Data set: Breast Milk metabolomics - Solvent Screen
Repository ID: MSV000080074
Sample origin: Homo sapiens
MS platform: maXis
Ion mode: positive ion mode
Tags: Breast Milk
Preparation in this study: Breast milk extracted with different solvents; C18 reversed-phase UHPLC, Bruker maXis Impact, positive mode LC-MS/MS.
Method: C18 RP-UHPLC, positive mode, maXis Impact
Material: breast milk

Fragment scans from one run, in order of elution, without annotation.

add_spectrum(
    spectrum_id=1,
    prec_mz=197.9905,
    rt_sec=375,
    m_z=[174.972,156.960,138.953,192.980,136.949,101.950,149.060,141.949,179.983,158.965,134.944,117.952,118.921,136.930,138.166,194.983,175.976,104.944,124.114,144.103,193.959,137.093],
    ab=[100,68,31,30,14,14,13,12,12,11,10,10,10,10,10,10,9,9,9,9,9,9]
)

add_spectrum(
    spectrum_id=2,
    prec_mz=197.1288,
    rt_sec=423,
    m_z=[174.972,156.961,138.951,192.981,160.990,175.991,156.991,120.950,128.982,102.877,134.905,78.983,91.054,139.954,118.008,178.955,193.957,168.925,188.086,128.059,107.058,119.045],
    ab=[100,71,23,19,14,14,12,12,12,11,11,11,11,10,10,10,10,10,10,10,10,10]
)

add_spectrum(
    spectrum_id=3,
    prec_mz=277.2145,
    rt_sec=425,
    m_z=[149.024,121.028,99.984,150.023,257.271,126.963,228.991,228.934,271.912,263.060,180.949,217.100,134.940,198.967,119.084,218.102,243.094,189.041,147.985,153.053,165.072,183.033],
    ab=[100,21,21,15,14,13,13,13,12,12,12,12,11,11,11,11,10,10,10,10,10,10]
)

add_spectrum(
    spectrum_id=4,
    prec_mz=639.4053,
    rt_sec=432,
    m_z=[639.406,271.077,383.869,113.060,301.161,301.138,389.149,449.827,456.826,362.070,365.239,337.105,335.043,358.211,460.432,537.282,243.112,386.878,327.654,516.775,602.017,261.052],
    ab=[100,12,10,10,9,9,8,8,8,8,8,8,7,7,7,7,7,7,7,7,7,7]
)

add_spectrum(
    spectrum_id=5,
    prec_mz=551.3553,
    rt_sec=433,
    m_z=[551.354,199.100,301.147,171.060,156.077,109.098,230.109,388.910,535.238,401.409,272.135,276.977,433.190,271.211,526.149,189.068,426.374,404.973,425.012,433.832,127.109,245.187],
    ab=[100,6,5,5,4,4,4,4,4,4,3,3,3,3,3,3,3,3,3,3,3,3]
)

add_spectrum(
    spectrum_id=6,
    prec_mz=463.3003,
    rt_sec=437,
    m_z=[463.302,294.137,377.188,231.169,367.317,295.205,231.084,234.916,297.875,361.870,381.152,189.077,312.716,342.867,360.948,189.017,199.087,461.269,117.071,248.855,305.068,415.149],
    ab=[100,15,13,11,11,11,11,11,11,11,11,10,10,10,10,10,10,10,10,10,10,10]
)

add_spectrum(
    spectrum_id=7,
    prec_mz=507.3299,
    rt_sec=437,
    m_z=[507.326,287.173,424.836,431.855,255.894,349.068,371.857,353.909,149.053,314.885,354.923,133.028,192.903,202.015,327.179,277.179,309.896,404.873,405.257,448.849,391.840,118.971],
    ab=[100,12,11,11,11,11,11,11,11,10,10,10,10,10,10,10,10,10,10,9,9,9]
)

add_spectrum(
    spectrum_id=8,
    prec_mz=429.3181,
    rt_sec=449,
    m_z=[429.318,291.942,324.324,371.166,230.924,270.975,369.231,165.072,280.964,211.142,295.864,238.918,248.131,311.700,279.181,194.910,328.075,339.141,340.214,357.132,401.488,264.060],
    ab=[100,16,16,15,14,13,13,12,12,12,12,11,11,11,11,10,10,10,10,10,10,10]
)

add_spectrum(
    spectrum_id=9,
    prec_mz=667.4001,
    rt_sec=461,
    m_z=[667.401,664.459,622.035,125.064,591.973,454.174,387.801,359.212,362.195,370.845,286.728,301.140,329.863,360.170,371.266,662.690,239.053,309.182,346.010,502.290,246.106,357.978],
    ab=[100,14,11,10,8,8,7,7,7,6,6,6,6,6,6,6,6,6,6,6,6,6]
)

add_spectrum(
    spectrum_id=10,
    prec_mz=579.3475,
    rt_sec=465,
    m_z=[579.349,301.140,302.151,316.233,377.169,577.429,249.143,283.165,558.757,297.237,576.414,164.934,204.062,170.092,194.999,360.929,235.151,458.830,473.464,113.994,321.255,311.206],
    ab=[100,15,12,8,8,7,7,7,7,7,7,7,7,7,7,7,6,6,6,6,6,6]
)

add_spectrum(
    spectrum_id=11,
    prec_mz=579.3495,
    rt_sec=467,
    m_z=[579.349,576.417,301.140,325.211,240.913,177.085,319.093,299.187,343.222,403.199,315.237,336.124,400.915,354.133,386.826,477.235,109.028,412.839,470.821,225.020,510.800,577.295],
    ab=[100,32,20,13,12,10,10,10,9,9,9,9,9,9,9,9,8,8,8,8,8,8]
)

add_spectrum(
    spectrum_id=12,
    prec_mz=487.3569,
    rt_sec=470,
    m_z=[487.359,258.940,84.079,217.073,256.234,93.072,336.894,272.916,302.207,459.192,240.924,359.865,364.787,381.404,159.082,269.910,290.047,423.060,250.177,290.223,232.082,447.241],
    ab=[100,10,9,8,8,8,7,7,7,7,7,7,7,7,7,7,7,7,7,7,6,6]
)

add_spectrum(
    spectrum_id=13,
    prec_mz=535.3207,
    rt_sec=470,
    m_z=[535.320,389.852,396.786,359.759,382.865,312.856,299.188,380.838,343.110,441.835,532.399,184.078,331.161,406.030,292.082,357.230,118.971,386.296,432.946,345.242,379.171,293.156],
    ab=[100,10,10,9,9,9,9,9,9,9,9,8,8,8,8,8,8,8,8,7,7,7]
)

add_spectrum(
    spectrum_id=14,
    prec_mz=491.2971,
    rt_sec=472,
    m_z=[491.297,489.370,158.964,267.099,488.353,155.031,314.211,362.933,303.002,196.995,320.849,405.181,172.870,184.073,193.047,199.057,443.215,272.158,379.272,183.065,240.910,172.935],
    ab=[100,15,11,11,10,10,10,10,10,9,9,9,9,9,9,9,9,9,9,8,8,8]
)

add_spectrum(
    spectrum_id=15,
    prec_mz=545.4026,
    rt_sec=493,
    m_z=[545.403,325.226,343.241,368.373,273.184,346.173,450.919,494.013,121.086,229.055,327.233,274.917,483.745,375.249,125.995,158.962,368.880,290.955,331.230,396.941,306.949,341.136],
    ab=[100,12,11,11,11,10,10,10,10,10,10,9,9,9,9,9,9,9,9,9,8,8]
)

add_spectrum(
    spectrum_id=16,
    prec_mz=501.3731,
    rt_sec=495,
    m_z=[501.376,258.908,248.153,205.126,317.242,447.477,345.242,208.014,316.899,322.232,348.118,324.843,464.159,158.959,353.258,414.971,179.098,203.027,222.908,499.242,163.909,185.886],
    ab=[100,12,11,11,11,11,11,11,11,11,10,10,10,10,10,9,9,9,9,9,9,9]
)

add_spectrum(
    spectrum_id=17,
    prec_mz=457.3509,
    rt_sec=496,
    m_z=[457.349,196.869,340.216,91.058,184.980,242.846,153.937,272.119,305.242,256.260,198.989,317.061,322.250,400.819,200.205,343.225,158.964,253.081,398.788,227.196,245.140,206.852],
    ab=[100,14,11,11,8,8,7,7,7,7,7,7,7,7,7,7,7,6,6,6,6,6]
)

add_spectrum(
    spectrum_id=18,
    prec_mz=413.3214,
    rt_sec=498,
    m_z=[413.322,293.163,410.476,185.077,344.836,345.245,87.095,373.265,185.099,302.893,110.973,115.055,89.874,327.226,231.102,109.102,185.015,184.891,173.014,210.153,232.888,331.208],
    ab=[100,15,14,13,13,12,12,11,11,11,11,11,10,10,10,9,9,9,9,9,9,9]
)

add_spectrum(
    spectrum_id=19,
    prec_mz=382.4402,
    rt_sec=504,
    m_z=[382.443,214.255,186.220,95.083,118.984,121.033,212.239,185.007,263.070,271.022,153.018,141.022,154.085,253.081,323.222,184.073,282.294,154.132,220.897,180.036,246.936,269.045],
    ab=[100,43,21,12,12,11,11,11,11,11,10,10,10,10,10,10,10,9,9,9,9,8]
)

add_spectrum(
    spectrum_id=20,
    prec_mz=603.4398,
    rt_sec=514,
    m_z=[603.441,336.263,88.979,237.109,387.148,268.820,178.060,240.923,168.881,182.219,296.926,373.231,253.837,301.689,332.250,545.752,149.014,232.085,406.887,447.724,401.667,540.794],
    ab=[100,7,7,7,7,7,6,6,6,6,6,6,6,6,6,6,6,6,6,6,5,5]
)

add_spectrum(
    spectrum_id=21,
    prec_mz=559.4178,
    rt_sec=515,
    m_z=[559.417,240.915,184.888,327.227,324.810,231.069,308.909,161.928,446.921,297.093,355.245,363.820,90.976,179.175,277.090,319.224,218.932,314.218,244.838,302.210,133.066,326.216],
    ab=[100,10,10,9,7,7,7,7,7,6,6,6,6,6,6,6,6,6,6,6,6,6]
)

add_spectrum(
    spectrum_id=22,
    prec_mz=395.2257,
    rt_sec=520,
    m_z=[174.989,189.008,173.010,185.009,313.167,170.997,158.999,181.055,184.986,225.046,187.005,315.158,176.985,156.983,331.176,160.990,203.018,172.991,332.183,153.020,142.997,131.001],
    ab=[100,55,41,41,38,37,32,30,28,27,24,22,22,21,20,20,20,20,18,18,18,17]
)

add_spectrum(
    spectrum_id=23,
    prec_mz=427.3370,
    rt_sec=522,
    m_z=[427.335,184.891,184.988,95.087,425.487,150.991,100.971,281.135,359.216,381.134,113.144,121.029,425.282,90.976,325.204,379.303,424.234,424.490,369.190,394.327,302.362,243.140],
    ab=[100,22,12,12,12,12,11,11,10,10,10,10,10,10,9,9,9,9,9,9,9,9]
)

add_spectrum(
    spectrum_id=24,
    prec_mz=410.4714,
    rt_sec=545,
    m_z=[410.469,80.946,156.980,186.224,286.261,172.995,182.893,327.221,109.104,99.048,353.255,215.253,301.171,186.885,143.000,384.828,305.249,185.020,142.979,214.253,184.021,329.192],
    ab=[100,9,9,9,9,9,9,9,8,8,8,8,8,8,8,8,8,8,7,7,7,7]
)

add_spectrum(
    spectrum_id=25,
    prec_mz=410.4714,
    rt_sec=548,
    m_z=[410.472,214.257,277.113,176.984,203.183,189.168,206.107,236.103,240.260,197.950,209.091,162.158,177.090,353.172,317.199,240.892,176.007,364.040,242.286,243.286,261.087,118.977],
    ab=[100,14,13,12,11,11,11,10,10,10,10,10,10,10,10,10,9,9,9,9,9,9]
)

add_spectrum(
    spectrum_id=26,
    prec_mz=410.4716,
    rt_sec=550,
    m_z=[410.471,327.222,206.161,343.132,214.251,212.236,213.241,162.047,269.078,242.291,337.193,343.257,251.124,408.191,328.226,201.021,394.212,170.990,186.217,356.959,152.964,342.286],
    ab=[100,17,12,11,11,10,9,9,9,9,8,8,8,8,8,8,8,8,8,8,8,8]
)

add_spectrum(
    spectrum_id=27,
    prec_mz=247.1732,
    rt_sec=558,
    m_z=[124.090,148.093,107.059,125.090,133.107,108.071,93.068,83.064,121.021,165.113,57.083,202.987,190.097,123.046,189.116,235.136,111.055,149.096,156.052,245.172,120.080,228.249],
    ab=[100,54,15,13,12,11,11,10,10,9,8,8,8,7,7,7,7,7,6,6,6,6]
)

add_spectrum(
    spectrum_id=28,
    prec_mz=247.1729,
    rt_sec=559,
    m_z=[124.089,107.063,148.091,165.120,106.088,125.094,124.115,83.062,154.074,189.125,115.058,149.093,139.073,231.165,121.065,139.029,126.076,199.162],
    ab=[100,36,15,13,9,9,9,8,7,7,7,7,7,7,6,6,6,5]
)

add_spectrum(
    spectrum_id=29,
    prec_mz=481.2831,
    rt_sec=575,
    m_z=[481.282,98.070,479.265,225.133,286.163,223.071,244.064,312.297,355.758,177.011,158.999,293.186,377.165,184.888,259.080,262.857,403.773,170.009,301.157,479.324,176.065,221.002],
    ab=[100,13,12,11,11,10,10,10,10,9,9,9,9,9,9,9,9,9,9,9,9,9]
)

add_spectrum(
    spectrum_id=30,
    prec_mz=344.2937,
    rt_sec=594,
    m_z=[344.294,328.258,163.108,109.100,198.129,188.841,253.081,147.111,106.070,313.232,242.155,181.096,224.111,231.155,297.035,196.103,201.117,342.174,329.268,173.987,240.241,342.212],
    ab=[100,11,10,8,8,7,7,7,6,6,6,6,6,6,6,5,5,5,5,5,5,5]
)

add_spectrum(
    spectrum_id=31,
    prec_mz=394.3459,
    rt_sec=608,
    m_z=[394.346,134.096,323.258,322.250,135.099,324.264,206.118,282.224,323.307,349.240,131.001,251.164,355.248,124.088,379.194,350.232,253.084,191.111,158.996,306.124,119.075,354.982],
    ab=[100,19,5,5,2,1,1,1,1,1,1,1,1,1,1,1,1,1,1,1,1,1]
)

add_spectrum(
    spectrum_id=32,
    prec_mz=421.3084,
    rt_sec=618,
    m_z=[421.310,365.251,366.250,175.040,80.948,90.985,331.265,365.117,307.231,204.023,146.986,343.032,251.020,107.042,418.382,419.353,274.040,305.182,127.037,162.994,253.122,383.285],
    ab=[100,29,19,16,14,14,14,13,13,12,12,12,11,11,11,11,11,11,11,11,11,10]
)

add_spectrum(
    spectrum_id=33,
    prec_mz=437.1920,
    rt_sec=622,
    m_z=[437.190,303.005,274.284,435.346,145.018,226.950,424.303,255.061,251.099,271.136,188.992,278.929,213.041,221.063,229.118,281.858,323.214,334.235,221.098,392.166,435.253,208.976],
    ab=[100,14,14,13,13,13,12,11,11,11,11,11,11,10,10,10,10,10,10,10,10,9]
)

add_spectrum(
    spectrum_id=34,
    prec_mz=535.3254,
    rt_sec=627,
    m_z=[535.322,408.785,343.218,518.488,137.023,207.003,343.832,532.441,415.809,475.380,285.813,490.800,392.099,265.176,326.216,350.997,199.098,413.089,283.804,477.256,263.127,426.792],
    ab=[100,15,14,11,11,11,11,10,10,10,10,10,9,9,9,9,9,9,9,9,8,8]
)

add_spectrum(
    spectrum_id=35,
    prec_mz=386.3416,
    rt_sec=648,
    m_z=[386.341,287.142,384.281,113.094,193.009,261.707,326.342,255.064,175.109,112.115,174.090,236.167,252.193,372.337,229.160,238.138,384.218,177.164,218.091,384.372,253.135,137.128],
    ab=[100,9,7,6,6,6,6,6,6,5,5,5,5,5,5,5,5,5,5,5,5,5]
)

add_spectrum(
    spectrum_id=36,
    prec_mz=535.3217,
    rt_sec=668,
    m_z=[535.323,162.998,290.188,533.284,305.237,158.968,236.129,252.884,90.978,228.973,532.494,206.920,449.226,161.015,175.032,273.093,298.183,343.219,355.259,237.188,206.977,329.018],
    ab=[100,13,13,11,10,10,10,9,9,9,9,9,9,8,8,8,8,8,8,8,8,8]
)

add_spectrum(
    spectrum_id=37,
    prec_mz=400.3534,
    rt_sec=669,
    m_z=[400.354,105.033,233.071,355.266,385.333,384.317,250.091,254.045,162.064,140.060,284.922,191.121,296.931,316.151,130.056,185.009,311.292,147.009,304.279,123.113,255.025,398.239],
    ab=[100,8,7,7,7,7,7,6,6,6,6,6,6,6,5,5,5,5,5,5,5,5]
)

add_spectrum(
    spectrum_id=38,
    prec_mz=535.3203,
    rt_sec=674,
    m_z=[535.321,343.223,345.174,366.782,178.906,216.891,181.010,184.985,361.797,505.489,156.003,417.130,471.790,298.344,265.784,301.163,495.837,227.100,286.149,409.177,213.079,295.170],
    ab=[100,29,12,12,12,12,12,12,12,12,12,12,12,11,11,11,11,11,11,11,10,10]
)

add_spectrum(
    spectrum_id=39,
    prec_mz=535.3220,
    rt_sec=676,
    m_z=[535.323,301.207,162.999,234.075,197.083,318.801,255.055,308.039,273.224,195.065,272.115,189.057,471.324,183.065,184.023,221.042,434.191,351.234,90.978,270.867,109.100,178.994],
    ab=[100,30,19,13,12,11,11,11,10,10,10,9,9,9,9,9,9,9,9,9,8,8]
)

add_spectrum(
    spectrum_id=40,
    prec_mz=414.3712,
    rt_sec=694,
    m_z=[414.372,213.016,90.978,184.986,299.179,326.215,274.250,260.175,91.903,218.883,285.255,215.123,314.249,347.197,412.305,289.207,313.221,313.168,345.037,136.115,344.223,233.188],
    ab=[100,13,13,11,11,11,10,10,10,10,10,10,10,10,9,9,9,8,8,8,8,7]
)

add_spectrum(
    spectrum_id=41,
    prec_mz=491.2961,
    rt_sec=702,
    m_z=[491.295,489.293,139.042,135.006,357.026,148.981,338.814,100.965,222.008,273.106,328.268,303.081,158.961,313.147,220.917,287.128,447.168,289.134,132.985,375.240,77.112,299.221],
    ab=[100,34,24,20,19,18,17,17,17,17,17,15,15,14,14,14,14,13,13,13,13,13]
)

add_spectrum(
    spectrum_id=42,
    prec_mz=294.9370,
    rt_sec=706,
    m_z=[115.962,119.954,117.960,158.965,135.968,176.986,229.953,114.972,90.976,105.070,118.961,159.079,126.962,222.111,116.969,177.113,133.978,211.945,143.952,238.236,119.974,174.987],
    ab=[100,29,28,19,17,17,14,14,14,13,13,13,12,12,12,11,11,11,11,10,10,10]
)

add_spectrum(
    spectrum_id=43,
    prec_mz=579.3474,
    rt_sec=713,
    m_z=[579.346,255.056,445.067,331.141,373.231,214.081,221.006,214.753,308.961,491.177,123.051,245.781,329.169,440.751,271.151,328.226,202.042,447.216,577.270,164.038,446.268,502.195],
    ab=[100,22,16,15,14,14,13,13,12,12,12,12,12,11,11,11,11,11,11,11,11,11]
)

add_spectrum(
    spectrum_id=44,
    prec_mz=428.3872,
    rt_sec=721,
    m_z=[428.386,90.974,158.964,174.989,286.212,384.262,218.102,299.214,189.011,294.932,227.028,137.091,143.015,148.977,261.067,289.941,311.285,215.103,399.188,175.043,185.204,176.981],
    ab=[100,9,9,8,6,5,5,5,5,5,4,4,4,4,4,4,4,4,4,4,4,4]
)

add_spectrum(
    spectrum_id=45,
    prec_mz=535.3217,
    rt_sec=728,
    m_z=[535.321,239.050,132.986,213.021,441.854,533.370,90.976,135.002,156.032,179.146,492.218,477.824,299.200,291.154,401.144,166.025,234.075,298.977,160.982,163.103,318.790,379.221],
    ab=[100,20,15,14,13,13,13,13,12,12,12,12,11,11,11,11,11,11,10,10,10,10]
)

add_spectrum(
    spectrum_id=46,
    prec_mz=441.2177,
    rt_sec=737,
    m_z=[327.223,438.494,438.192,373.229,439.203,188.983,94.067,90.978,223.100,248.283,238.985,328.234,233.112,313.189,90.947,354.176,163.065,325.207,231.128,299.072,395.321,198.033],
    ab=[100,20,15,14,13,13,11,11,10,10,10,10,9,9,9,9,9,9,9,9,9,9]
)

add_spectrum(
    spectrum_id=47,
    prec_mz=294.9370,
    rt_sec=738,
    m_z=[115.964,117.958,119.953,229.954,247.963,90.978,135.970,133.973,254.280,231.953,249.968,161.970,227.186,118.969,160.977,116.969,135.005,233.073,158.988,229.066,213.944,114.953],
    ab=[100,44,39,37,28,26,23,14,14,13,13,12,11,11,11,11,11,11,10,10,10,10]
)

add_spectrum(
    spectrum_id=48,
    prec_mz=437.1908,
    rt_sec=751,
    m_z=[437.190,162.997,325.206,327.224,371.210,235.989,252.107,197.133,390.207,239.053,395.143,277.099,301.022,325.171,409.171,255.061,145.013,241.087,255.140,321.129,381.279,193.085],
    ab=[100,25,23,23,18,16,13,13,12,11,11,10,10,10,10,10,10,10,10,10,10,9]
)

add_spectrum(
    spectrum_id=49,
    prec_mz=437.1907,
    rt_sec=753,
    m_z=[437.193,373.229,158.961,270.308,162.997,327.227,167.037,325.214,253.159,191.110,199.033,163.995,174.990,299.180,146.023,90.976,105.066,215.264,434.435,173.000,255.061,394.236],
    ab=[100,22,19,18,18,17,15,14,12,12,12,12,12,12,11,11,11,11,11,11,10,10]
)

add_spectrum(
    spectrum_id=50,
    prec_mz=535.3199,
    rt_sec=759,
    m_z=[535.323,301.206,401.129,303.043,325.817,111.039,287.108,412.168,183.067,336.794,465.203,532.398,128.065,477.824,162.991,206.980,329.202,154.032,217.011,224.909,333.145,380.170],
    ab=[100,22,17,16,16,14,14,13,13,13,12,12,12,12,12,12,12,11,11,11,11,11]
)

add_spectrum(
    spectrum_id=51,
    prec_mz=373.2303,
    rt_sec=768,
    m_z=[327.228,90.978,184.974,329.247,109.104,326.217,307.942,172.118,371.253,270.197,237.963,261.145,156.992,163.002,173.139,138.098,145.016,173.032,317.185,117.066,202.164,205.052],
    ab=[100,25,17,15,14,14,12,12,11,11,11,11,10,10,10,9,9,9,9,9,9,9]
)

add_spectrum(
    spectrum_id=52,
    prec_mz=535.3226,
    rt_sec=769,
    m_z=[535.320,302.213,198.993,345.215,272.953,104.993,333.156,273.106,397.241,221.006,140.045,405.112,137.063,333.131,184.890,301.212,241.132,318.794,454.784,193.036,155.036,367.068],
    ab=[100,15,14,14,14,14,13,12,12,12,11,11,11,11,11,11,10,10,10,10,10,10]
)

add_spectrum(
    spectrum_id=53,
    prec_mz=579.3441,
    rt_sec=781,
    m_z=[579.351,327.222,328.223,249.002,465.076,343.220,406.246,255.058,304.204,374.240,121.064,161.018,357.211,445.120,577.380,373.230,493.239,148.980,304.832,443.160,503.307,192.981],
    ab=[100,32,24,15,14,14,14,14,13,13,13,13,12,12,12,12,12,11,11,11,11,10]
)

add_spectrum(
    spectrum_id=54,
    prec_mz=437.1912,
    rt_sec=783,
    m_z=[437.193,327.219,325.209,371.216,221.045,363.213,435.218,189.005,159.032,195.788,333.316,201.126,328.226,435.322,367.172,224.067,301.185,369.216,185.015,163.998,221.004,288.103],
    ab=[100,25,17,15,12,12,12,12,11,11,11,11,10,10,10,10,10,10,10,10,10,10]
)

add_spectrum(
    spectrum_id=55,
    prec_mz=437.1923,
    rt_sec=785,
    m_z=[437.192,325.204,435.243,435.213,327.224,267.135,233.092,301.092,323.200,49.078,187.025,241.083,118.969,230.942,349.160,130.089,239.060,303.134,158.997,135.002,300.985,371.251],
    ab=[100,33,21,20,20,14,14,14,13,13,13,12,12,12,12,11,11,11,11,10,10,10]
)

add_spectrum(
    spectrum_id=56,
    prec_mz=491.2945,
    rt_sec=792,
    m_z=[491.297,221.006,255.060,287.119,407.047,182.966,123.039,173.066,489.295,163.004,357.015,381.800,193.007,191.033,240.963,246.936,259.128,179.064,488.289,288.150,309.109,373.049],
    ab=[100,23,18,15,14,14,13,13,13,12,12,12,12,11,11,11,11,10,10,10,10,10]
)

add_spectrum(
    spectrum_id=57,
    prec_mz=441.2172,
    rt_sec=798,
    m_z=[327.229,328.222,373.230,353.177,374.202,375.168,325.211,158.961,365.250,220.121,350.138,219.057,278.189,439.510,394.019,299.166,161.026,374.235,438.191,439.192,165.877,237.093],
    ab=[100,13,13,12,11,11,10,10,10,10,9,9,9,9,9,9,9,9,9,9,8,8]
)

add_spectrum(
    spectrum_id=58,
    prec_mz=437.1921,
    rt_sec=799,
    m_z=[437.191,327.226,325.206,325.276,189.022,200.008,196.125,125.044,160.990,137.096,163.149,193.047,255.055,303.149,344.097,369.243,193.005,203.084,246.109,253.106,179.018,260.991],
    ab=[100,25,15,14,13,13,13,12,12,12,12,12,11,11,11,11,11,11,11,11,11,11]
)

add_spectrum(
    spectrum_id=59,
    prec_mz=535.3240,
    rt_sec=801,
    m_z=[535.319,477.821,203.033,523.380,173.016,372.251,351.177,399.007,442.804,355.191,301.033,329.019,400.183,75.028,343.220,155.996,184.980,171.074,463.269,170.990,213.007,271.116],
    ab=[100,15,14,13,13,13,12,12,12,11,11,11,11,11,10,10,10,10,10,10,10,9]
)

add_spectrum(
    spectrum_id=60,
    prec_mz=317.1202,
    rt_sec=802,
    m_z=[317.117,315.187,133.930,135.927,124.968,241.089,131.996,115.970,160.986,201.131,139.107,92.905,290.209,176.968,128.951,159.077,188.975,223.089,238.114,247.018,251.868,176.995],
    ab=[100,38,19,16,15,13,13,12,12,11,11,11,11,11,10,10,10,10,10,9,9,9]
)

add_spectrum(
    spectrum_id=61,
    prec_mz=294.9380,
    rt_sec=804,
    m_z=[115.964,117.958,133.973,247.969,229.962,143.964,119.955,116.971,135.970,231.953,125.959,179.112,213.943,150.964,272.109,119.090,110.922,97.100,117.907,109.063,180.119,276.181],
    ab=[100,68,28,19,16,12,12,12,12,9,8,8,8,8,8,8,7,7,7,7,7,7]
)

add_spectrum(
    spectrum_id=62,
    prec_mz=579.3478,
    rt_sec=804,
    m_z=[579.351,327.228,255.057,374.241,373.225,274.179,311.167,577.380,165.085,233.028,386.906,403.243,308.990,453.204,283.034,121.980,326.209,425.345,232.070,389.196,427.027,190.989],
    ab=[100,17,17,16,14,9,9,9,9,8,8,8,8,8,8,8,8,8,7,7,7,7]
)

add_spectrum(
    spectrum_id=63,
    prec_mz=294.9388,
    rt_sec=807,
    m_z=[117.960,115.964,119.954,229.959,133.974,211.950,135.969,104.940,98.975,172.089,177.085,151.072,135.925,163.002,247.972,148.964,76.931,123.040,153.097,116.972,211.036,147.954],
    ab=[100,90,48,19,17,16,12,12,11,11,11,10,9,9,9,9,9,9,9,8,8,8]
)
